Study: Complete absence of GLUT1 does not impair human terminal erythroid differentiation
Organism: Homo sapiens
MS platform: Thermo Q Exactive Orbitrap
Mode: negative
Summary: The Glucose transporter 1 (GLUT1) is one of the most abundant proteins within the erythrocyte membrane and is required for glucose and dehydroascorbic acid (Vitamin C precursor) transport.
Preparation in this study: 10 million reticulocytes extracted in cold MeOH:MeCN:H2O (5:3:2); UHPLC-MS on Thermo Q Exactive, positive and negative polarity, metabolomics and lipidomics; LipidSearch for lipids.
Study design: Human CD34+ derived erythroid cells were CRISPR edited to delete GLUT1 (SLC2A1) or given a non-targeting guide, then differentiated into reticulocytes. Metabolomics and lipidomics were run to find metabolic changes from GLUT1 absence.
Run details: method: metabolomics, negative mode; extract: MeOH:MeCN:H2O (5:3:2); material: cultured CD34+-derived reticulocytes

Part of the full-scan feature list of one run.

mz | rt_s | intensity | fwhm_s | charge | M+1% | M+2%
160.0604 | 224 | 2.4e4 | 2 | - | - | -
259.1186 | 224 | 2.3e4 | 5 | - | - | -
102.0181 | 224 | 2.2e4 | 6 | - | - | -
257.1028 | 224 | 2.0e4 | 5 | - | - | -
201.0872 | 224 | 2.0e4 | 2 | - | - | -
168.0325 | 224 | 1.9e4 | 2 | - | - | -
243.0870 | 224 | 1.6e4 | 3 | - | - | -
112.0389 | 224 | 1.6e4 | 6 | - | - | -
273.0979 | 224 | 1.4e4 | 5 | - | - | -
116.0339 | 224 | 7.0e4 | 3 | - | - | -
231.0869 | 224 | 5.7e4 | 4 | - | - | -
165.0182 | 224 | 5.1e4 | 8 | - | - | -
187.0602 | 224 | 5.1e4 | 3 | - | - | -
759.5656 | 224 | 5.0e4 | 4 | 1 | 45 | -
189.0579 | 224 | 4.8e4 | 3 | - | - | -
240.0582 | 224 | 4.7e4 | 9 | - | - | -
159.0471 | 224 | 4.3e4 | 9 | - | - | -
98.0232 | 224 | 3.8e4 | 7 | - | - | -
175.0421 | 224 | 3.7e4 | 3 | - | - | -
171.0652 | 224 | 3.4e4 | 4 | - | - | -
229.1076 | 224 | 3.3e4 | 3 | - | - | -
299.0442 | 224 | 3.2e4 | 15 | - | - | -
864.5751 | 224 | 3.1e4 | 3 | 1 | 61 | -
470.1513 | 224 | 3.0e4 | 2 | - | - | -
229.0712 | 224 | 2.9e4 | 2 | - | - | -
163.0421 | 224 | 2.8e4 | 3 | - | - | -
159.0399 | 224 | 2.8e4 | 2 | - | - | -
205.0530 | 224 | 2.6e4 | 5 | - | - | -
790.5604 | 224 | 2.3e4 | 3 | - | - | -
438.2989 | 224 | 2.3e4 | 3 | - | - | -
315.0752 | 224 | 2.2e4 | 4 | - | - | -
163.0601 | 224 | 2.1e4 | 5 | - | - | -
868.4870 | 224 | 2.1e4 | 2 | - | - | -
199.0967 | 224 | 2.0e4 | 10 | - | - | -
869.6101 | 224 | 2.0e4 | 5 | - | - | -
271.1186 | 224 | 1.9e4 | 6 | - | - | -
144.0653 | 224 | 1.9e4 | 3 | - | - | -
568.3617 | 224 | 1.7e4 | 3 | - | - | -
156.0290 | 224 | 1.5e4 | 3 | - | - | -
215.0666 | 224 | 1.5e4 | 2 | - | - | -
140.0340 | 224 | 1.4e4 | 6 | - | - | -
205.1590 | 224 | 1.4e4 | 2 | - | - | -
279.2327 | 224 | 1.3e4 | 2 | - | - | -
85.0279 | 224 | 5.6e4 | 4 | - | - | -
92.9998 | 224 | 5.6e4 | 6 | - | - | -
341.1087 | 224 | 5.3e4 | 3 | - | - | -
832.5111 | 224 | 4.9e4 | 4 | 1 | 45 | -
170.0448 | 224 | 4.8e4 | 2 | - | - | -
173.0444 | 224 | 4.1e4 | 8 | - | - | -
142.0496 | 224 | 4.1e4 | 6 | - | - | -
101.0229 | 224 | 4.0e4 | 13 | - | - | -
379.0821 | 224 | 3.7e4 | 2 | - | - | -
159.0287 | 224 | 3.0e4 | 5 | - | - | -
185.0809 | 224 | 2.7e4 | 7 | - | - | -
582.3777 | 224 | 2.6e4 | 4 | - | - | -
175.0601 | 224 | 2.6e4 | 5 | - | - | -
130.0496 | 224 | 2.5e4 | 4 | - | - | -
179.0371 | 224 | 2.5e4 | 2 | - | - | -
189.0758 | 224 | 2.2e4 | 3 | - | - | -
156.0654 | 224 | 2.1e4 | 11 | - | - | -
315.1812 | 224 | 1.6e4 | 5 | - | - | -
172.9931 | 225 | 5.5e4 | 2 | - | - | -
143.0700 | 225 | 4.8e4 | 13 | - | - | -
224.0269 | 225 | 4.3e4 | 6 | - | - | -
297.0469 | 225 | 4.3e4 | 8 | - | - | -
166.0393 | 225 | 4.1e4 | 10 | - | - | -
241.0562 | 225 | 3.6e4 | 9 | - | - | -
225.0246 | 225 | 2.9e4 | 9 | - | - | -
314.0779 | 225 | 2.6e4 | 9 | - | - | -
213.1853 | 225 | 2.5e4 | 14 | - | - | -
114.0546 | 225 | 2.4e4 | 6 | - | - | -
201.9052 | 225 | 1.9e4 | 3 | - | - | -
118.0284 | 225 | 1.7e4 | 7 | - | - | -
151.0388 | 225 | 1.7e4 | 12 | - | - | -
111.0185 | 225 | 7.0e4 | 7 | - | - | -
185.0598 | 225 | 6.0e4 | 7 | - | - | -
125.8985 | 225 | 5.8e4 | 3 | - | - | -
199.1695 | 225 | 5.5e4 | 13 | - | - | -
121.9426 | 225 | 5.5e4 | 2 | - | - | -
161.0444 | 225 | 5.2e4 | 6 | - | - | -
236.9918 | 225 | 4.9e4 | 2 | - | - | -
554.3461 | 225 | 4.0e4 | 2 | - | - | -
142.9739 | 225 | 3.8e4 | 3 | - | - | -
176.8941 | 225 | 3.5e4 | 7 | - | - | -
192.9576 | 225 | 3.3e4 | 2 | - | - | -
169.0648 | 225 | 2.9e4 | 6 | - | - | -
127.8959 | 225 | 2.9e4 | 5 | - | - | -
129.0179 | 225 | 2.6e4 | 10 | - | - | -
116.0702 | 225 | 2.5e4 | 5 | - | - | -
74.9891 | 225 | 2.5e4 | 10 | - | - | -
153.8674 | 225 | 2.5e4 | 2 | - | - | -
235.9733 | 225 | 2.3e4 | 2 | - | - | -
131.0699 | 225 | 2.3e4 | 16 | - | - | -
229.1441 | 225 | 2.0e4 | 2 | - | - | -
103.0385 | 225 | 2.0e4 | 9 | - | - | -
96.0075 | 225 | 1.5e4 | 5 | - | - | -
221.0811 | 225 | 1.2e4 | 4 | - | - | -
88.0388 | 225 | 6.7e4 | 5 | - | - | -
157.0858 | 225 | 5.9e4 | 11 | - | - | -
130.0860 | 225 | 5.0e4 | 4 | - | - | -
743.1394 | 225 | 4.7e4 | 7 | 1 | 61 | 55
242.1757 | 225 | 3.5e4 | 2 | - | - | -
190.0137 | 225 | 3.2e4 | 6 | - | - | -
185.1173 | 225 | 2.9e4 | 10 | - | - | -
95.0235 | 225 | 2.9e4 | 7 | - | - | -
161.0345 | 225 | 2.7e4 | 7 | - | - | -
164.9258 | 225 | 2.7e4 | 3 | - | - | -
122.0224 | 225 | 2.5e4 | 12 | - | - | -
145.0857 | 225 | 2.0e4 | 10 | - | - | -
100.0025 | 225 | 1.8e4 | 5 | - | - | -
103.9552 | 225 | 1.6e4 | 3 | - | - | -
174.0398 | 225 | 1.5e4 | 3 | - | - | -
84.0268 | 225 | 1.4e4 | 3 | - | - | -
112.0025 | 225 | 1.4e4 | 5 | - | - | -
416.8143 | 226 | 7.0e4 | 2 | - | - | -
292.8996 | 226 | 7.0e4 | 3 | - | - | -
156.9419 | 226 | 7.0e4 | 4 | - | - | -
85.0062 | 226 | 6.3e4 | 2 | - | - | -
482.2542 | 226 | 6.1e4 | 2 | 2 | 41 | -
301.9073 | 226 | 6.0e4 | 3 | - | - | -
155.0005 | 226 | 5.5e4 | 8 | - | - | -
125.8988 | 226 | 5.5e4 | 3 | - | - | -
380.8474 | 226 | 5.5e4 | 1 | - | - | -
204.9407 | 226 | 4.9e4 | 2 | - | - | -
131.0156 | 226 | 4.9e4 | 4 | - | - | -
154.9175 | 226 | 4.8e4 | 2 | - | - | -
436.8206 | 226 | 4.7e4 | 2 | - | - | -
100.9659 | 226 | 4.4e4 | 3 | - | - | -
241.9072 | 226 | 4.4e4 | 2 | - | - | -
358.8440 | 226 | 4.3e4 | 2 | - | - | -
226.9426 | 226 | 3.8e4 | 1 | - | - | -
438.8168 | 226 | 3.5e4 | 1 | - | - | -
203.9444 | 226 | 3.4e4 | 3 | - | - | -
144.9733 | 226 | 3.2e4 | 3 | - | - | -
315.8935 | 226 | 3.1e4 | 4 | - | - | -
101.0592 | 226 | 3.0e4 | 7 | - | - | -
299.8777 | 226 | 2.7e4 | 1 | - | - | -
174.8861 | 226 | 2.7e4 | 9 | - | - | -
199.1332 | 226 | 2.5e4 | 5 | - | - | -
118.9681 | 226 | 2.5e4 | 6 | - | - | -
224.9469 | 226 | 2.2e4 | 2 | - | - | -
319.9179 | 226 | 2.2e4 | 3 | - | - | -
458.3484 | 226 | 2.1e4 | 2 | - | - | -
342.8854 | 226 | 2.0e4 | 2 | - | - | -
119.9229 | 226 | 2.0e4 | 2 | - | - | -
364.2260 | 226 | 1.9e4 | 3 | - | - | -
175.9521 | 226 | 1.8e4 | 3 | - | - | -
155.9457 | 226 | 1.8e4 | 7 | - | - | -
294.8959 | 226 | 1.8e4 | 3 | - | - | -
264.9080 | 226 | 1.5e4 | 2 | - | - | -
138.9312 | 226 | 1.3e4 | 2 | - | - | -
105.0178 | 226 | 1.2e4 | 6 | - | - | -
131.0448 | 226 | 1.0e4 | 3 | - | - | -
376.8557 | 226 | 6.1e4 | 3 | 1 | 32 | -
103.0021 | 226 | 5.8e4 | 4 | - | - | -
199.8963 | 226 | 5.6e4 | 3 | - | - | -
201.9485 | 226 | 4.5e4 | 4 | - | - | -
78.9640 | 226 | 4.1e4 | 3 | - | - | -
374.8597 | 226 | 3.0e4 | 3 | - | - | -
173.9565 | 226 | 2.8e4 | 11 | - | - | -
132.0288 | 226 | 2.8e4 | 7 | - | - | -
282.9184 | 226 | 2.7e4 | 2 | - | - | -
213.1489 | 226 | 2.6e4 | 9 | - | - | -
306.0764 | 226 | 2.4e4 | 4 | - | - | -
515.6805 | 226 | 2.3e4 | 2 | - | - | -
274.8886 | 226 | 2.3e4 | 3 | - | - | -
254.9608 | 226 | 2.3e4 | 8 | - | - | -
296.8827 | 226 | 2.2e4 | 3 | - | - | -
87.0435 | 226 | 2.2e4 | 5 | - | - | -
112.9358 | 226 | 1.9e4 | 4 | - | - | -
115.0022 | 226 | 1.9e4 | 6 | - | - | -
350.2101 | 226 | 1.6e4 | 2 | - | - | -
256.9222 | 226 | 1.6e4 | 3 | - | - | -
147.9453 | 226 | 1.3e4 | 5 | - | - | -
317.9221 | 227 | 5.5e4 | 3 | - | - | -
299.9115 | 227 | 3.9e4 | 3 | - | - | -
118.9406 | 227 | 3.7e4 | 3 | - | - | -
164.8880 | 227 | 3.3e4 | 2 | - | - | -
133.0129 | 227 | 3.1e4 | 7 | - | - | -
74.0231 | 227 | 2.4e4 | 7 | - | - | -
141.9812 | 227 | 2.4e4 | 5 | - | - | -
161.8884 | 227 | 2.0e4 | 3 | - | - | -
99.9699 | 227 | 2.0e4 | 4 | - | - | -
134.9146 | 227 | 1.9e4 | 3 | - | - | -
265.1479 | 227 | 1.8e4 | 3 | - | - | -
231.1749 | 227 | 1.8e4 | 2 | - | - | -
240.0812 | 227 | 1.7e4 | 7 | - | - | -
234.9362 | 227 | 1.6e4 | 3 | - | - | -
334.7974 | 227 | 1.3e4 | 4 | - | - | -
204.9032 | 227 | 1.2e4 | 2 | - | - | -
218.9438 | 227 | 1.2e4 | 2 | - | - | -
159.8927 | 227 | 6.1e4 | 7 | - | - | -
352.8563 | 227 | 5.8e4 | 4 | 1 | 24 | -
478.1666 | 227 | 5.2e4 | 3 | - | - | -
164.8943 | 227 | 3.8e4 | 6 | - | - | -
436.1998 | 227 | 3.4e4 | 3 | - | - | -
161.8929 | 227 | 3.4e4 | 7 | - | - | -
314.8937 | 227 | 3.1e4 | 4 | - | - | -
460.2446 | 227 | 2.7e4 | 4 | - | - | -
320.0623 | 227 | 2.4e4 | 4 | - | - | -
140.9820 | 227 | 2.4e4 | 7 | - | - | -
340.7959 | 227 | 2.2e4 | 4 | - | - | -
346.0557 | 227 | 2.0e4 | 9 | - | - | -
476.2077 | 227 | 1.9e4 | 2 | - | - | -
452.1740 | 227 | 1.9e4 | 3 | - | - | -
302.0517 | 227 | 1.9e4 | 4 | - | - | -
78.9565 | 227 | 1.7e4 | 3 | - | - | -
390.2413 | 227 | 1.3e4 | 2 | - | - | -
294.8869 | 227 | 1.3e4 | 2 | - | - | -
220.9555 | 227 | 1.3e4 | 5 | - | - | -
438.1968 | 227 | 1.2e4 | 2 | - | - | -
254.9264 | 227 | 1.2e4 | 2 | - | - | -
842.5535 | 227 | 1.1e4 | 4 | - | - | -
456.2187 | 227 | 1.1e4 | 4 | - | - | -
100.9673 | 227 | 9.2e3 | 2 | - | - | -
241.8697 | 227 | 7.9e3 | 7 | - | - | -
160.8915 | 228 | 6.8e4 | 6 | - | - | -
156.8937 | 228 | 5.5e4 | 7 | - | - | -
239.8711 | 228 | 5.4e4 | 7 | - | - | -
158.8920 | 228 | 3.3e4 | 6 | - | - | -
274.3528 | 228 | 1.3e4 | 5 | - | - | -
763.5608 | 228 | 1.3e4 | 4 | - | - | -
336.4820 | 228 | 1.2e4 | 3 | - | - | -
242.8725 | 228 | 5.9e4 | 6 | - | - | -
199.9529 | 228 | 2.0e4 | 11 | - | - | -
132.9221 | 228 | 1.3e4 | 6 | - | - | -
311.1685 | 228 | 9.6e3 | 3 | - | - | -
111.0073 | 229 | 2.1e4 | 12 | - | - | -
476.2194 | 229 | 1.4e4 | 3 | - | - | -
184.9848 | 229 | 1.4e4 | 11 | - | - | -
113.9503 | 229 | 1.3e4 | 7 | - | - | -
404.2571 | 229 | 1.1e4 | 3 | - | - | -
170.9776 | 229 | 7.5e3 | 7 | - | - | -
282.9531 | 229 | 7.4e3 | 5 | - | - | -
95.9786 | 229 | 2.8e4 | 9 | - | - | -
74.9603 | 229 | 2.4e4 | 10 | - | - | -
80.0102 | 229 | 1.4e4 | 8 | - | - | -
480.1824 | 229 | 1.2e4 | 2 | - | - | -
108.0202 | 229 | 8.6e3 | 6 | - | - | -
344.9182 | 229 | 8.4e3 | 8 | - | - | -
587.9784 | 229 | 6.3e3 | 2 | - | - | -
354.3191 | 229 | 4.0e4 | 8 | - | - | -
138.9091 | 229 | 3.6e4 | 20 | - | - | -
392.2572 | 229 | 3.5e4 | 3 | 1 | 22 | -
217.8533 | 229 | 3.0e4 | 13 | - | - | -
426.0223 | 229 | 2.3e4 | 11 | - | - | -
139.9743 | 229 | 2.1e4 | 8 | - | - | -
150.8883 | 229 | 8.6e3 | 13 | - | - | -
122.0314 | 229 | 6.7e3 | 8 | - | - | -
142.0190 | 229 | 6.0e3 | 3 | - | - | -
469.7462 | 229 | 5.1e3 | 4 | - | - | -
286.9339 | 230 | 6.1e4 | 8 | - | - | -
314.3359 | 230 | 2.9e4 | 6 | - | - | -
161.0992 | 230 | 2.8e4 | 10 | - | - | -
196.9094 | 230 | 1.5e4 | 10 | - | - | -
324.9191 | 230 | 1.4e4 | 7 | - | - | -
364.8771 | 230 | 1.4e4 | 9 | - | - | -
125.8989 | 230 | 1.4e4 | 4 | - | - | -
220.8866 | 230 | 1.2e4 | 9 | - | - | -
180.9511 | 230 | 1.2e4 | 7 | - | - | -
308.9159 | 230 | 1.2e4 | 10 | - | - | -
123.9792 | 230 | 1.1e4 | 11 | - | - | -
260.9170 | 230 | 1.1e4 | 10 | - | - | -
282.2519 | 230 | 8.4e3 | 5 | - | - | -
196.9825 | 230 | 7.6e3 | 7 | - | - | -
339.0028 | 230 | 7.2e3 | 10 | - | - | -
194.8763 | 230 | 6.9e3 | 11 | - | - | -
358.8378 | 230 | 5.7e3 | 7 | - | - | -
172.8940 | 230 | 5.4e3 | 9 | - | - | -
140.9848 | 230 | 5.2e3 | 8 | - | - | -
137.9949 | 230 | 3.1e4 | 9 | - | - | -
154.8832 | 230 | 2.1e4 | 9 | - | - | -
218.8517 | 230 | 9.1e3 | 11 | - | - | -
197.8943 | 230 | 8.1e3 | 9 | - | - | -
340.9240 | 230 | 7.9e3 | 10 | - | - | -
119.0002 | 230 | 7.2e3 | 5 | - | - | -
90.9343 | 230 | 6.3e3 | 7 | - | - | -
175.9455 | 230 | 5.2e3 | 8 | - | - | -
258.9208 | 231 | 4.1e4 | 11 | - | - | -
302.9077 | 231 | 3.0e4 | 8 | - | - | -
214.8587 | 231 | 1.5e4 | 12 | - | - | -
321.0807 | 231 | 8.8e3 | 12 | - | - | -
259.9202 | 231 | 8.7e3 | 8 | - | - | -
527.9705 | 231 | 6.9e3 | 16 | - | - | -
312.9084 | 231 | 6.5e3 | 7 | - | - | -
86.0232 | 231 | 6.1e3 | 12 | - | - | -
170.9011 | 231 | 6.0e3 | 6 | - | - | -
346.9005 | 231 | 5.1e3 | 5 | - | - | -
110.9685 | 231 | 4.6e3 | 6 | - | - | -
219.1053 | 231 | 4.4e3 | 7 | - | - | -
278.9204 | 231 | 4.1e3 | 7 | - | - | -
272.8832 | 231 | 6.7e4 | 10 | - | - | -
200.9426 | 231 | 1.9e4 | 10 | - | - | -
276.9314 | 231 | 1.8e4 | 10 | - | - | -
95.9842 | 231 | 1.7e4 | 10 | - | - | -
154.9739 | 231 | 1.5e4 | 9 | - | - | -
274.8720 | 231 | 1.3e4 | 8 | - | - | -
406.2728 | 231 | 1.3e4 | 4 | - | - | -
116.9581 | 231 | 1.1e4 | 9 | - | - | -
338.9886 | 231 | 9.8e3 | 10 | - | - | -
114.9789 | 231 | 9.6e3 | 10 | - | - | -
365.3099 | 231 | 8.7e3 | 7 | - | - | -
192.0222 | 231 | 8.7e3 | 9 | - | - | -
194.9391 | 231 | 7.8e3 | 7 | - | - | -
156.9241 | 231 | 7.1e3 | 11 | - | - | -
136.9356 | 231 | 5.3e3 | 4 | - | - | -
316.8795 | 231 | 5.2e3 | 8 | - | - | -
141.0908 | 231 | 4.6e3 | 9 | - | - | -
196.8940 | 232 | 6.9e4 | 9 | - | - | -
336.8985 | 232 | 2.0e4 | 9 | 1 | 25 | 53
158.9241 | 232 | 2.0e4 | 10 | - | - | -
154.9272 | 232 | 1.9e4 | 13 | - | - | -
236.8869 | 232 | 1.6e4 | 14 | - | - | -
273.8830 | 232 | 1.5e4 | 11 | - | - | -
234.9134 | 232 | 1.4e4 | 7 | - | - | -
166.9825 | 232 | 1.3e4 | 11 | - | - | -
216.9279 | 232 | 9.2e3 | 10 | - | - | -
252.9240 | 232 | 8.2e3 | 6 | - | - | -
295.8309 | 232 | 7.4e3 | 9 | - | - | -
350.8606 | 232 | 6.2e3 | 7 | - | - | -
178.8579 | 232 | 6.0e3 | 6 | - | - | -
254.9130 | 232 | 5.8e3 | 6 | - | - | -
199.9461 | 232 | 5.1e3 | 7 | - | - | -
96.0075 | 232 | 4.9e3 | 7 | - | - | -
292.8914 | 232 | 4.8e3 | 5 | - | - | -
216.8873 | 232 | 4.7e3 | 10 | - | - | -
94.0283 | 232 | 4.7e3 | 13 | - | - | -
256.8654 | 232 | 3.8e3 | 7 | - | - | -
178.8834 | 232 | 2.4e4 | 9 | - | - | -
194.9457 | 232 | 1.2e4 | 8 | - | - | -
394.3019 | 232 | 1.2e4 | 8 | - | - | -
257.9246 | 232 | 9.7e3 | 10 | - | - | -
236.9026 | 232 | 8.1e3 | 7 | - | - | -
202.9383 | 232 | 7.2e3 | 8 | - | - | -
238.8354 | 232 | 6.7e3 | 9 | - | - | -
356.8979 | 232 | 5.1e3 | 6 | - | - | -
335.9021 | 232 | 4.7e3 | 7 | - | - | -
254.8095 | 233 | 5.5e3 | 6 | - | - | -
213.1491 | 233 | 4.4e3 | 9 | - | - | -
260.9099 | 234 | 6.7e3 | 8 | - | - | -
198.9535 | 234 | 5.4e4 | 11 | - | - | -
505.9882 | 234 | 4.0e4 | 12 | - | - | -
296.8198 | 234 | 5.3e3 | 6 | - | - | -
197.9572 | 235 | 1.2e4 | 11 | - | - | -
256.9021 | 235 | 1.2e4 | 12 | - | - | -
394.8675 | 235 | 8.5e3 | 10 | - | - | -
276.8612 | 235 | 5.9e3 | 6 | - | - | -
220.9358 | 235 | 5.0e3 | 9 | - | - | -
296.8286 | 235 | 3.8e3 | 3 | - | - | -
135.0492 | 235 | 3.2e3 | 4 | - | - | -
294.8310 | 235 | 2.5e4 | 11 | - | - | -
198.9171 | 235 | 1.2e4 | 12 | - | - | -
158.9492 | 235 | 3.8e3 | 5 | - | - | -
144.0654 | 235 | 3.6e3 | 4 | - | - | -
172.8887 | 235 | 2.9e3 | 8 | - | - | -
506.9916 | 236 | 5.8e3 | 7 | - | - | -
314.8650 | 236 | 4.1e3 | 6 | - | - | -
162.9664 | 236 | 4.6e3 | 3 | - | - | -
212.8488 | 236 | 3.8e3 | 5 | - | - | -
469.7459 | 236 | 3.8e3 | 2 | - | - | -
175.8875 | 236 | 3.5e3 | 13 | - | - | -
224.9272 | 236 | 3.4e3 | 5 | - | - | -
106.0396 | 237 | 1.9e4 | 7 | - | - | -
181.9463 | 237 | 4.0e3 | 10 | - | - | -
224.0316 | 237 | 3.1e3 | 5 | - | - | -
280.9573 | 237 | 8.0e3 | 12 | - | - | -
178.8873 | 237 | 5.4e3 | 12 | - | - | -
240.0637 | 237 | 3.6e3 | 7 | - | - | -
257.8463 | 237 | 3.2e3 | 12 | - | - | -
320.8615 | 238 | 6.0e3 | 10 | - | - | -
162.9664 | 238 | 4.8e3 | 3 | - | - | -
212.8424 | 238 | 3.1e3 | 4 | - | - | -
173.0446 | 238 | 2.8e3 | 3 | - | - | -
215.9932 | 238 | 2.5e3 | 4 | - | - | -
302.8904 | 238 | 2.4e3 | 5 | - | - | -
256.8461 | 239 | 1.2e4 | 15 | - | - | -
222.8713 | 239 | 4.5e3 | 13 | - | - | -
238.0506 | 239 | 2.7e3 | 5 | - | - | -
157.9201 | 239 | 4.9e3 | 10 | - | - | -
156.9199 | 240 | 3.5e4 | 20 | - | - | -
178.9717 | 240 | 2.6e4 | 17 | - | - | -
200.9539 | 240 | 1.2e4 | 9 | - | - | -
196.8683 | 240 | 8.2e3 | 11 | - | - | -
159.9380 | 240 | 3.7e3 | 11 | - | - | -
278.8281 | 240 | 3.6e3 | 10 | - | - | -
221.9132 | 240 | 3.2e3 | 11 | - | - | -
179.9022 | 240 | 2.8e3 | 11 | - | - | -
342.0442 | 240 | 2.7e3 | 6 | - | - | -
113.0594 | 240 | 2.7e3 | 4 | - | - | -
198.8653 | 240 | 2.4e3 | 14 | - | - | -
178.9020 | 240 | 2.1e4 | 11 | - | - | -
164.9560 | 240 | 1.4e4 | 18 | - | - | -
118.9501 | 240 | 9.9e3 | 16 | - | - | -
182.9878 | 240 | 9.5e3 | 8 | - | - | -
198.9308 | 240 | 6.8e3 | 20 | - | - | -
260.8483 | 240 | 6.5e3 | 4 | - | - | -
278.9315 | 240 | 4.3e3 | 4 | - | - | -
121.9426 | 240 | 4.1e3 | 15 | - | - | -
136.9608 | 240 | 4.0e3 | 10 | - | - | -
302.9394 | 240 | 3.5e3 | 9 | - | - | -
